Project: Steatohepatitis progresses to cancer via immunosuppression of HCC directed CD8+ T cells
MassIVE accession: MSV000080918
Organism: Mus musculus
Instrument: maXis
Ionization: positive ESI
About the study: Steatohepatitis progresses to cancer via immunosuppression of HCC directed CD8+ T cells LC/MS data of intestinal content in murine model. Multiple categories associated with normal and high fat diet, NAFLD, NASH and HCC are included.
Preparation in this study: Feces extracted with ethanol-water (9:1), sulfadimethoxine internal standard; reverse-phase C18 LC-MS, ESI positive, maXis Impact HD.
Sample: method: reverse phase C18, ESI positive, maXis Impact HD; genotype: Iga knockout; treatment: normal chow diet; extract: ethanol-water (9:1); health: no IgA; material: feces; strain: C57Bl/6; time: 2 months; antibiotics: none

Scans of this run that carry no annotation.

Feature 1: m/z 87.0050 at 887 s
<peak_mz>77.001 87.004</peak_mz>
<RelativeIntensity>0.133 1.000</RelativeIntensity>

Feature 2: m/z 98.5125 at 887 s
<peak_mz>78.000 86.006 87.005 90.948 95.011 96.009 97.010</peak_mz>
<RelativeIntensity>0.091 0.076 1.000 0.072 0.071 0.851 0.046</RelativeIntensity>

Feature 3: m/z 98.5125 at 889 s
<peak_mz>78.001 86.009 87.005 90.949 95.013 96.010 97.009</peak_mz>
<RelativeIntensity>0.095 0.059 1.000 0.083 0.062 0.942 0.048</RelativeIntensity>

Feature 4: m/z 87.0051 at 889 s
<peak_mz>78.000 87.007</peak_mz>
<RelativeIntensity>0.885 1.000</RelativeIntensity>

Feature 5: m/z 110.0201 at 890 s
<peak_mz>78.000 86.007 87.005 95.012 96.010 98.015 99.014 99.948 105.014 110.020</peak_mz>
<RelativeIntensity>0.139 0.043 1.000 0.074 0.602 0.114 0.316 0.044 0.064 0.043</RelativeIntensity>

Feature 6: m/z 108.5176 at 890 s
<peak_mz>78.001 86.007 87.005 95.012 96.010 98.017 99.948 105.014</peak_mz>
<RelativeIntensity>0.110 0.120 1.000 0.075 0.631 0.056 0.054 0.076</RelativeIntensity>

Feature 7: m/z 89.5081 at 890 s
<peak_mz>78.001 86.008 87.005</peak_mz>
<RelativeIntensity>0.069 0.099 1.000</RelativeIntensity>

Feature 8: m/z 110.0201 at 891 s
<peak_mz>78.000 86.008 87.005 95.012 96.010 98.014 99.014 99.949 105.014 108.018</peak_mz>
<RelativeIntensity>0.114 0.115 1.000 0.064 0.792 0.119 0.390 0.058 0.082 0.043</RelativeIntensity>

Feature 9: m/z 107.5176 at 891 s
<peak_mz>78.000 82.001 86.009 87.007 88.933 93.022 95.012 96.011 97.957 98.014 102.027</peak_mz>
<RelativeIntensity>0.046 0.072 0.947 0.208 0.053 0.248 1.000 0.167 0.060 0.141 0.069</RelativeIntensity>

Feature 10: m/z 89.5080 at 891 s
<peak_mz>78.000 86.007 87.005</peak_mz>
<RelativeIntensity>0.069 0.086 1.000</RelativeIntensity>

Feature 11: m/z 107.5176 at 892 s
<peak_mz>77.000 86.007 86.106 87.004 93.020 95.013 96.011 98.015 104.017 105.014</peak_mz>
<RelativeIntensity>0.057 1.000 0.157 0.563 0.131 0.895 0.214 0.105 0.223 0.240</RelativeIntensity>

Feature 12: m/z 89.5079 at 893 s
<peak_mz>78.000 86.007 87.005</peak_mz>
<RelativeIntensity>0.062 0.126 1.000</RelativeIntensity>

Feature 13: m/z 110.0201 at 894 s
<peak_mz>78.000 86.008 87.005 88.005 95.011 96.010 97.010 98.014 99.014 99.947 105.014 108.019</peak_mz>
<RelativeIntensity>0.107 0.136 1.000 0.041 0.064 0.691 0.044 0.120 0.360 0.044 0.073 0.046</RelativeIntensity>

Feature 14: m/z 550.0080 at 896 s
<peak_mz>115.959 133.970 151.982 184.950 229.917 247.928 321.924 433.936 526.912 526.992 527.498 527.989 538.496 538.997</peak_mz>
<RelativeIntensity>0.147 0.310 0.041 0.056 0.051 0.053 0.057 0.048 0.044 1.000 0.249 0.085 0.060 0.044</RelativeIntensity>

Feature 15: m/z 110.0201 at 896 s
<peak_mz>78.000 86.008 87.005 88.004 95.012 96.010 97.011 98.015 99.014 105.013 108.018</peak_mz>
<RelativeIntensity>0.114 0.091 1.000 0.044 0.057 0.686 0.042 0.096 0.391 0.102 0.044</RelativeIntensity>

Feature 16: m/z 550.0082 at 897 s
<peak_mz>115.959 133.969 134.971 184.946 462.863 525.995 526.489 526.993 527.496 536.997 538.494 539.012 540.507</peak_mz>
<RelativeIntensity>0.096 0.194 0.041 0.052 0.042 0.072 0.059 1.000 0.157 0.042 0.072 0.050 0.050</RelativeIntensity>

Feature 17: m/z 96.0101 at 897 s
<peak_mz>78.001 86.008 87.005 90.948 96.010</peak_mz>
<RelativeIntensity>0.196 0.192 1.000 0.174 0.759</RelativeIntensity>

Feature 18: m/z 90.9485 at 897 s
<peak_mz>78.002 87.005 90.948</peak_mz>
<RelativeIntensity>0.096 1.000 0.170</RelativeIntensity>

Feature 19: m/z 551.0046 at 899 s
<peak_mz>90.949 115.959 131.972 133.970 151.985 167.024 185.947 226.895 247.936 250.907 257.096 299.927 321.924 431.946 470.973 508.992 525.982 526.499 526.989 527.124 527.492 527.989 528.984 531.504 537.003 538.011 539.502 540.510</peak_mz>
<RelativeIntensity>0.078 0.401 0.085 0.231 0.115 0.052 0.092 0.067 0.106 0.071 0.094 0.055 0.139 0.072 0.116 0.051 0.112 0.051 1.000 0.054 0.436 0.178 0.076 0.051 0.177 0.062 0.075 0.085</RelativeIntensity>

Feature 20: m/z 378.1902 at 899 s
<peak_mz>82.959 113.974 136.028 140.984 152.952 153.008 153.964 166.002 175.019 180.014 189.882 202.113 207.061 272.784 281.896 312.845 331.195 333.860 334.158 335.166 336.175 337.177 338.386 349.227 353.176 355.190 357.196 368.836</peak_mz>
<RelativeIntensity>0.083 0.098 0.080 0.098 0.110 0.131 0.083 0.098 0.110 0.092 0.110 0.110 0.080 0.086 0.095 0.089 0.080 0.101 0.172 0.347 0.231 0.196 0.098 0.092 0.323 1.000 0.119 0.080</RelativeIntensity>

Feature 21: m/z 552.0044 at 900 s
<peak_mz>115.958 133.972 402.906 413.167 433.945 485.586 490.109 492.450 496.803 502.287 505.273 515.958 526.943 526.990 527.496 527.993 529.486 536.495 537.001 537.499 538.003 538.504 539.006 539.502 540.013 540.503 547.129 548.502</peak_mz>
<RelativeIntensity>0.121 0.080 0.043 0.045 0.052 0.047 0.049 0.045 0.041 0.049 0.043 0.041 0.064 1.000 0.162 0.069 0.059 0.045 0.089 0.073 0.109 0.541 0.194 0.212 0.067 0.094 0.043 0.042</RelativeIntensity>
